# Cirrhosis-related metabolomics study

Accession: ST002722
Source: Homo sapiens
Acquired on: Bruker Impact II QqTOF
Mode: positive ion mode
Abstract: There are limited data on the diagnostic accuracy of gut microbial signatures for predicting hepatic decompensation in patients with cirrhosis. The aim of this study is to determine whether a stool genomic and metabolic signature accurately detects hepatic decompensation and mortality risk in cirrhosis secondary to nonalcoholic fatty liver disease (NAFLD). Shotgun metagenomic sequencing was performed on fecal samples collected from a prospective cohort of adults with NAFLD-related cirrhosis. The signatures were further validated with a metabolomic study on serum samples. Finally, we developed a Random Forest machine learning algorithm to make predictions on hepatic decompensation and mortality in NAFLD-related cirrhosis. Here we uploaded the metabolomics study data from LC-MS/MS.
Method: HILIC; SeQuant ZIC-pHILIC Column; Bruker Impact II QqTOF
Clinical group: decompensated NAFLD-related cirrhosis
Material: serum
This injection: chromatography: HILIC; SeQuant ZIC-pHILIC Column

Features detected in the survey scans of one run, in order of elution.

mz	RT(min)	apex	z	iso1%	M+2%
674.266	6.91	1.3e3	-	-	-
621.393	6.91	9.0e2	-	-	-
538.823	6.91	5.3e2	-	-	-
626.354	6.96	1.9e3	-	-	-
86.060	6.96	1.6e3	-	-	-
115.038	6.96	1.5e3	-	-	-
641.895	6.96	7.5e2	-	-	-
602.815	6.96	7.5e2	-	-	-
788.611	6.96	6.7e2	-	-	-
605.296	6.96	5.4e2	-	-	-
705.946	6.96	3.7e2	-	-	-
633.386	7.01	2.4e3	1	42	-
167.090	7.01	1.8e3	-	-	-
648.161	7.01	1.2e3	-	-	-
133.049	7.01	9.3e2	-	-	-
79.075	7.01	7.1e2	-	-	-
144.101	7.01	6.8e2	-	-	-
960.617	7.01	5.4e2	-	-	-
547.291	7.10	2.5e3	-	-	-
571.289	7.10	2.1e3	-	-	-
573.301	7.10	1.0e3	-	-	-
121.028	7.10	6.1e2	-	-	-
686.385	7.10	5.6e2	-	-	-
247.091	7.14	2.0e3	-	-	-
78.066	7.19	7.0e2	-	-	-
554.392	7.19	5.6e2	-	-	-
742.470	7.22	5.4e2	-	-	-
519.283	7.23	1.1e3	-	-	-
469.270	7.23	8.6e2	-	-	-
722.431	7.26	4.8e2	-	-	-
188.070	7.30	2.2e3	-	-	-
199.082	7.30	2.1e3	-	-	-
181.071	7.30	1.5e3	-	-	-
137.025	7.30	8.5e2	-	-	-
298.112	7.35	6.6e2	-	-	-
935.618	7.35	5.6e2	-	-	-
494.324	7.40	1.6e3	-	-	-
421.274	7.40	5.9e2	-	-	-
100.075	7.40	5.8e2	-	-	-
429.281	7.45	1.2e3	-	-	-
